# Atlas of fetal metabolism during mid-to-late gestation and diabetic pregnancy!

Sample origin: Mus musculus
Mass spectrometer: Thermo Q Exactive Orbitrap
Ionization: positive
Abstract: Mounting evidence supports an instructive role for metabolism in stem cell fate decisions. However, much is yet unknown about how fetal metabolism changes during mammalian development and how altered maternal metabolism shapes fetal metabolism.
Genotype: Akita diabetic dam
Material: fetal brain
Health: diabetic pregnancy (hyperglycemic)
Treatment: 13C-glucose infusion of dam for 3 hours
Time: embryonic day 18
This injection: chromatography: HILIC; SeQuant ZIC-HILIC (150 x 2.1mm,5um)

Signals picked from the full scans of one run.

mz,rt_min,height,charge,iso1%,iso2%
256.1523,1.57,1.3e5,-,-,-
370.2767,1.57,1.2e5,-,-,-
78.3909,1.57,1.1e5,-,-,-
380.3363,1.62,2.2e5,-,-,-
341.3157,1.62,2.2e5,-,-,-
668.4630,1.62,2.2e5,-,-,-
364.3413,1.62,2.2e5,-,-,-
451.1633,1.62,2.0e5,-,-,-
70.0652,1.62,1.9e5,-,-,-
254.2476,1.62,1.8e5,-,-,-
568.5834,1.62,1.6e5,-,-,-
141.1367,1.62,1.4e5,-,-,-
314.1460,1.62,1.3e5,-,-,-
424.3628,1.62,1.3e5,-,-,-
224.2005,1.62,1.3e5,-,-,-
294.2059,1.62,1.2e5,-,-,-
766.5570,1.62,1.2e5,-,-,-
355.3674,1.62,1.0e5,-,-,-
81.0694,1.62,1.0e5,-,-,-
282.3482,1.67,2.1e5,-,-,-
300.2892,1.67,2.1e5,-,-,-
526.4303,1.67,2.1e5,-,-,-
611.5345,1.67,2.1e5,-,-,-
299.3602,1.67,2.0e5,-,-,-
70.8198,1.67,1.7e5,-,-,-
563.3624,1.67,1.6e5,-,-,-
280.1973,1.67,1.5e5,-,-,-
293.1903,1.67,1.5e5,-,-,-
356.2787,1.67,1.4e5,-,-,-
738.5753,1.67,1.3e5,-,-,-
135.1167,1.67,1.1e5,-,-,-
295.2735,1.72,2.3e5,-,-,-
83.0851,1.72,2.1e5,-,-,-
158.1537,1.72,1.9e5,-,-,-
256.1559,1.72,1.8e5,-,-,-
256.3070,1.72,1.7e5,-,-,-
246.2295,1.72,1.6e5,-,-,-
502.2941,1.72,1.4e5,-,-,-
210.1848,1.72,1.3e5,-,-,-
246.1519,1.72,1.1e5,-,-,-
272.2578,1.77,1.9e5,-,-,-
242.1745,1.77,1.8e5,-,-,-
228.1955,1.77,1.8e5,-,-,-
311.3049,1.77,1.7e5,-,-,-
544.3385,1.77,1.4e5,-,-,-
428.3725,1.82,2.2e5,-,-,-
230.2850,1.82,1.7e5,-,-,-
210.1485,1.82,1.7e5,-,-,-
438.2970,1.82,1.6e5,-,-,-
109.1013,1.82,1.6e5,-,-,-
432.2797,1.82,1.5e5,-,-,-
308.2212,1.82,1.3e5,-,-,-
71.0845,1.82,1.0e5,-,-,-
244.1906,1.87,2.4e5,-,-,-
398.3257,1.87,2.1e5,-,-,-
245.1856,1.87,1.4e5,-,-,-
180.1016,1.87,1.2e5,-,-,-
89.0601,1.87,1.2e5,-,-,-
292.2113,1.87,1.1e5,-,-,-
226.1797,1.87,1.1e5,-,-,-
199.1802,1.87,9.1e4,-,-,-
177.1118,1.87,8.7e4,-,-,-
141.0908,1.87,7.7e4,-,-,-
117.0911,1.92,1.9e5,-,-,-
244.2268,1.92,1.9e5,-,-,-
155.1064,1.92,1.5e5,-,-,-
258.2704,1.92,1.3e5,-,-,-
344.2788,1.92,1.3e5,-,-,-
221.1695,1.92,1.2e5,-,-,-
231.1698,1.97,2.3e5,-,-,-
192.1221,1.97,2.0e5,-,-,-
230.1749,1.97,1.2e5,-,-,-
246.2422,1.97,1.2e5,-,-,-
219.1124,1.97,1.1e5,-,-,-
185.1170,1.97,1.0e5,-,-,-
318.1804,2.02,1.9e5,-,-,-
158.1173,2.02,1.5e5,-,-,-
72.0442,2.02,1.4e5,-,-,-
143.1065,2.02,1.4e5,-,-,-
198.1487,2.02,1.2e5,-,-,-
186.1121,2.02,1.1e5,-,-,-
167.1063,2.02,1.0e5,-,-,-
228.1228,2.02,8.1e4,-,-,-
204.0687,2.02,8.0e4,-,-,-
383.2166,2.02,6.2e4,-,-,-
172.1159,2.07,1.9e5,-,-,-
376.3414,2.07,1.3e5,-,-,-
282.2352,2.07,1.1e5,-,-,-
187.1262,2.07,1.0e5,-,-,-
139.0177,2.07,5.6e4,-,-,-
136.0214,2.07,5.1e4,-,-,-
383.3262,2.12,1.7e5,-,-,-
282.2162,2.12,1.7e5,-,-,-
260.1852,2.12,1.5e5,-,-,-
146.1173,2.12,1.5e5,-,-,-
162.0581,2.12,1.4e5,-,-,-
275.1052,2.12,7.7e4,-,-,-
590.3591,2.12,6.6e4,-,-,-
257.1487,2.12,5.7e4,-,-,-
191.1104,2.12,4.8e4,-,-,-
381.2968,2.12,4.6e4,-,-,-
330.1695,2.12,4.2e4,-,-,-
726.5034,2.12,3.4e4,-,-,-
130.0862,2.18,9.2e4,-,-,-
445.1638,2.18,6.9e4,-,-,-
168.1227,2.18,6.4e4,-,-,-
212.1043,2.18,6.1e4,-,-,-
462.2970,2.18,5.8e4,-,-,-
123.0396,2.18,3.5e4,-,-,-
222.0522,2.24,1.9e5,-,-,-
100.0760,2.24,1.2e5,-,-,-
173.1283,2.24,1.2e5,-,-,-
194.1173,2.24,1.2e5,-,-,-
251.1023,2.24,1.0e5,-,-,-
212.0594,2.24,9.5e4,-,-,-
151.0963,2.24,9.4e4,-,-,-
212.0820,2.24,6.5e4,-,-,-
250.0505,2.29,2.3e5,-,-,-
208.1541,2.29,1.6e5,-,-,-
579.3677,2.29,6.9e4,-,-,-
180.0652,2.29,5.5e4,-,-,-
164.0667,2.29,5.0e4,-,-,-
209.0686,2.29,5.0e4,-,-,-
162.1123,2.29,3.0e4,-,-,-
202.0529,2.29,2.9e4,-,-,-
189.1312,2.29,2.7e4,-,-,-
203.0481,2.29,2.6e4,-,-,-
262.1921,2.29,2.3e4,-,-,-
193.0945,2.34,1.2e5,-,-,-
212.1285,2.34,1.1e5,-,-,-
212.0126,2.34,1.0e5,-,-,-
152.0471,2.34,9.8e4,-,-,-
304.2109,2.34,4.3e4,-,-,-
134.0810,2.34,4.2e4,-,-,-
193.1174,2.34,3.6e4,-,-,-
509.1836,2.39,9.3e4,-,-,-
190.0495,2.39,4.4e4,-,-,-
141.1021,2.39,3.1e4,-,-,-
203.1274,2.39,2.3e4,-,-,-
247.1073,2.39,1.9e4,-,-,-
243.0971,2.45,6.8e4,-,-,-
277.1180,2.45,4.3e4,-,-,-
168.0687,2.45,3.7e4,-,-,-
332.3307,2.45,2.8e4,-,-,-
218.1749,2.45,1.7e4,-,-,-
127.0502,2.50,8.4e4,-,-,-
123.0699,2.50,7.3e4,-,-,-
476.1665,2.50,6.2e4,-,-,-
107.0705,2.50,2.1e4,-,-,-
235.1367,2.50,1.8e4,-,-,-
251.0540,2.50,1.5e4,-,-,-
160.0966,2.55,1.5e5,-,-,-
123.0404,2.55,1.1e5,-,-,-
212.0631,2.55,8.6e4,-,-,-
404.3263,2.55,7.1e4,-,-,-
154.0496,2.55,7.0e4,-,-,-
123.0910,2.55,6.7e4,-,-,-
120.0656,2.55,6.1e4,-,-,-
102.0553,2.55,5.3e4,-,-,-
123.0600,2.55,5.1e4,-,-,-
123.0591,2.55,4.2e4,-,-,-
265.0790,2.55,4.0e4,-,-,-
170.0922,2.55,3.7e4,-,-,-
154.0973,2.55,2.6e4,-,-,-
287.0607,2.55,1.5e4,-,-,-
144.9820,2.61,2.2e5,-,-,-
146.9801,2.61,1.0e5,-,-,-
150.0581,2.61,6.4e4,-,-,-
124.0524,2.61,5.5e4,-,-,-
161.0919,2.61,4.8e4,-,-,-
136.0391,2.61,2.9e4,-,-,-
175.0475,2.61,2.6e4,-,-,-
304.2991,2.66,7.6e4,1,25,-
124.0968,2.66,2.5e4,-,-,-
179.0474,2.66,2.2e4,-,-,-
145.0970,2.66,2.2e4,-,-,-
281.1490,2.66,1.4e4,-,-,-
187.1076,2.66,1.3e4,-,-,-
155.0812,2.72,3.4e4,-,-,-
461.1801,2.72,2.0e4,-,-,-
434.3338,2.72,1.8e4,-,-,-
153.1152,2.72,1.7e4,-,-,-
147.0260,2.72,1.7e4,-,-,-
239.1056,2.72,1.6e4,-,-,-
153.0592,2.72,1.5e4,-,-,-
234.1332,2.77,1.5e5,-,-,-
147.0762,2.77,5.9e4,-,-,-
256.0585,2.77,3.1e4,-,-,-
233.1494,2.77,3.0e4,-,-,-
262.0235,2.77,2.6e4,-,-,-
266.1382,2.77,2.5e4,-,-,-
150.0492,2.77,2.2e4,-,-,-
224.1277,2.77,1.3e4,-,-,-
116.0708,2.82,1.0e5,-,-,-
380.0861,2.82,2.4e4,-,-,-
274.1756,2.82,2.4e4,-,-,-
159.0139,2.82,2.0e4,-,-,-
280.1282,2.82,1.7e4,-,-,-
173.0806,2.82,1.7e4,-,-,-
100.0218,2.82,1.6e4,-,-,-
252.0479,2.82,1.5e4,-,-,-
144.9273,2.82,1.3e4,-,-,-
309.3256,2.87,8.0e4,1,23,-
115.0504,2.87,4.9e4,-,-,-
244.1538,2.87,4.2e4,-,-,-
145.9796,2.87,3.5e4,-,-,-
282.2952,2.87,3.0e4,-,-,-
146.0222,2.87,1.7e4,-,-,-
233.0919,2.87,1.4e4,-,-,-
231.1337,2.87,1.3e4,-,-,-
212.0864,2.93,7.0e4,-,-,-
271.0741,2.93,5.6e4,-,-,-
235.1639,2.93,5.4e4,-,-,-
316.1610,2.93,2.7e4,-,-,-
109.0320,2.93,2.3e4,-,-,-
232.1420,2.93,1.8e4,-,-,-
104.0991,2.93,1.5e4,-,-,-
317.1534,2.93,1.3e4,-,-,-
221.0953,2.93,1.1e4,-,-,-
288.2526,2.93,1.1e4,-,-,-
286.1026,2.98,1.2e5,1,11,-
212.1754,2.98,9.7e4,-,-,-
189.1231,2.98,8.0e4,-,-,-
146.0734,2.98,3.2e4,-,-,-
148.1330,2.98,3.1e4,-,-,-
148.0336,2.98,2.8e4,-,-,-
146.0457,2.98,2.2e4,-,-,-
204.0324,2.98,2.1e4,-,-,-
232.2471,2.98,1.9e4,-,-,-
147.0263,2.98,1.8e4,-,-,-
308.0841,2.98,1.8e4,-,-,-
279.1333,2.98,1.5e4,-,-,-
227.2115,2.98,1.1e4,-,-,-
168.0653,3.03,7.2e4,-,-,-
462.1502,3.03,3.4e4,-,-,-
229.0817,3.03,3.1e4,-,-,-
113.0711,3.03,1.9e4,-,-,-
117.0548,3.03,1.8e4,-,-,-
164.0373,3.09,8.1e4,-,-,-
169.0606,3.09,6.3e4,-,-,-
281.2945,3.09,6.3e4,1,21,-
240.1016,3.09,4.6e4,1,21,-
154.0608,3.09,4.2e4,-,-,-
236.1674,3.09,3.7e4,-,-,-
297.1439,3.09,3.1e4,-,-,-
305.0849,3.09,2.4e4,-,-,-
261.1439,3.09,2.2e4,-,-,-
269.1602,3.09,2.2e4,-,-,-
251.0632,3.09,1.9e4,-,-,-
247.1285,3.09,1.7e4,-,-,-
284.1963,3.09,1.3e4,-,-,-
430.2205,3.09,1.3e4,-,-,-
136.0756,3.09,1.1e4,-,-,-
151.0612,3.14,2.0e5,1,8,-
312.1295,3.14,1.1e5,1,13,-
219.1336,3.14,1.1e5,-,-,-
254.1016,3.14,6.4e4,-,-,-
377.1447,3.14,3.0e4,-,-,-
232.0605,3.14,2.2e4,-,-,-
180.0872,3.14,2.0e4,-,-,-
386.1663,3.14,1.6e4,-,-,-
146.0077,3.19,2.0e4,-,-,-
396.9151,3.19,1.3e4,-,-,-
294.1441,3.19,1.1e4,-,-,-
219.0798,3.19,1.1e4,-,-,-
131.1066,3.19,1.1e4,-,-,-
223.1075,3.24,3.5e4,-,-,-
225.0900,3.24,2.2e4,-,-,-
391.9598,3.24,1.9e4,-,-,-
168.1017,3.24,1.9e4,-,-,-
232.1913,3.24,1.7e4,-,-,-
170.0810,3.24,1.6e4,-,-,-
160.0603,3.24,1.4e4,-,-,-
316.1497,3.24,1.4e4,-,-,-
309.1437,3.24,1.1e4,-,-,-
153.1271,3.24,1.1e4,-,-,-
194.0480,3.24,1.1e4,-,-,-
276.0836,3.24,1.0e4,-,-,-
206.0809,3.29,1.7e5,-,-,-
213.0940,3.29,5.8e4,-,-,-
260.1601,3.29,4.6e4,-,-,-
207.1237,3.29,3.2e4,-,-,-
191.1024,3.29,1.5e4,-,-,-
274.1643,3.29,1.4e4,-,-,-
237.1232,3.29,1.2e4,-,-,-
231.1156,3.29,1.1e4,-,-,-
384.2197,3.29,1.1e4,-,-,-
227.1999,3.29,1.1e4,-,-,-
220.1265,3.35,1.3e5,-,-,-
220.2009,3.35,1.2e5,1,18,-
217.1182,3.35,7.3e4,-,-,-
224.0912,3.35,5.9e4,-,-,-
165.0860,3.35,5.5e4,-,-,-
178.0530,3.35,4.4e4,-,-,-
342.2014,3.35,4.2e4,-,-,-
217.0821,3.35,3.2e4,-,-,-
223.1245,3.35,3.1e4,-,-,-
156.9982,3.35,2.4e4,-,-,-
242.0001,3.35,2.2e4,-,-,-
434.0377,3.35,2.2e4,-,-,-
242.1381,3.35,1.9e4,-,-,-
262.1432,3.35,1.6e4,-,-,-
115.0755,3.35,1.2e4,-,-,-
277.0944,3.35,1.1e4,-,-,-
220.0793,3.40,1.4e5,-,-,-
212.1265,3.40,9.8e4,-,-,-
221.1152,3.40,9.3e4,-,-,-
220.0740,3.40,6.9e4,-,-,-
228.2683,3.40,5.1e4,-,-,-
265.1752,3.40,4.8e4,-,-,-
264.0813,3.40,4.6e4,-,-,-
257.1123,3.40,4.2e4,-,-,-
248.1692,3.40,4.2e4,-,-,-
220.1350,3.40,4.2e4,-,-,-
220.0968,3.40,3.6e4,-,-,-
269.1003,3.40,3.3e4,-,-,-
251.1597,3.40,1.7e4,-,-,-
271.1133,3.40,1.6e4,-,-,-
255.1053,3.40,1.6e4,-,-,-
134.0675,3.40,1.4e4,-,-,-
475.1686,3.40,1.3e4,-,-,-
221.0586,3.40,1.2e4,-,-,-
135.0263,3.40,1.2e4,-,-,-
453.1866,3.45,1.3e5,1,18,-
276.1952,3.45,8.3e4,-,-,-
479.1910,3.45,6.2e4,1,31,-
220.1391,3.45,4.6e4,-,-,-
251.0773,3.45,3.1e4,-,-,-
150.1122,3.45,3.0e4,-,-,-
232.1168,3.45,2.1e4,-,-,-
268.0553,3.45,1.9e4,-,-,-
267.9876,3.45,1.8e4,-,-,-
280.0896,3.45,1.7e4,-,-,-
122.0601,3.45,1.6e4,-,-,-
268.1183,3.45,1.4e4,-,-,-
412.2042,3.45,1.4e4,-,-,-
257.1683,3.45,1.4e4,-,-,-
294.0998,3.45,1.3e4,-,-,-
220.1556,3.50,2.3e5,-,-,-
220.1063,3.50,2.3e5,-,-,-
258.0733,3.50,2.2e5,1,10,8
220.1605,3.50,5.8e4,-,-,-
98.0233,3.50,4.8e4,-,-,-
346.0725,3.50,4.7e4,-,-,-
220.0998,3.50,4.0e4,-,-,-
227.1021,3.50,2.1e4,-,-,-
480.2303,3.50,2.1e4,-,-,-
469.1952,3.50,1.5e4,-,-,-
235.1690,3.50,1.3e4,-,-,-
166.0497,3.50,1.2e4,-,-,-
184.0965,3.56,1.7e5,1,12,-
246.1139,3.56,1.7e5,1,10,-
228.2318,3.56,1.6e5,1,15,-
324.0908,3.56,1.3e5,-,-,-
276.1799,3.56,9.4e4,1,17,-
242.1122,3.56,6.8e4,-,-,-
390.2225,3.56,6.6e4,-,-,-
139.0500,3.56,6.3e4,-,-,-
245.1177,3.56,4.1e4,-,-,-
242.0581,3.56,2.3e4,-,-,-
88.0220,3.56,2.1e4,-,-,-
477.2181,3.56,2.1e4,-,-,-
242.2003,3.56,2.0e4,-,-,-
135.0755,3.56,2.0e4,-,-,-
273.1439,3.56,2.0e4,-,-,-
372.0769,3.56,1.8e4,-,-,-
134.0101,3.56,1.8e4,-,-,-
83.0489,3.56,1.5e4,-,-,-
405.1983,3.56,1.3e4,-,-,-
99.0556,3.56,1.2e4,-,-,-
72.0442,3.56,1.1e4,-,-,-
141.0656,3.61,2.1e5,-,-,-
220.1287,3.61,2.0e5,-,-,-
245.0949,3.61,1.1e5,1,13,-
220.0932,3.61,4.9e4,-,-,-
244.1035,3.61,2.7e4,-,-,-
175.1076,3.61,2.3e4,-,-,-
311.1262,3.61,2.2e4,-,-,-
416.0268,3.61,1.8e4,-,-,-
225.1227,3.61,1.7e4,-,-,-
74.0970,3.61,1.7e4,-,-,-
362.0465,3.61,1.5e4,-,-,-
136.1039,3.61,1.4e4,-,-,-
90.0554,3.66,8.4e4,-,-,-
220.1319,3.66,7.7e4,-,-,-
220.1627,3.66,6.9e4,-,-,-
355.1716,3.66,4.5e4,-,-,-
323.0946,3.66,3.7e4,-,-,-
302.3045,3.66,3.5e4,-,-,-
271.0917,3.66,3.4e4,-,-,-
137.0586,3.66,3.0e4,-,-,-
329.0042,3.66,3.0e4,-,-,-
126.0662,3.66,2.8e4,-,-,-
427.1540,3.66,2.8e4,-,-,-
136.0443,3.66,2.0e4,-,-,-
191.0482,3.66,1.4e4,-,-,-
348.1578,3.66,1.3e4,-,-,-
220.2016,3.72,1.7e5,-,-,-
212.0110,3.72,1.0e5,-,-,-
146.0810,3.72,8.2e4,-,-,-
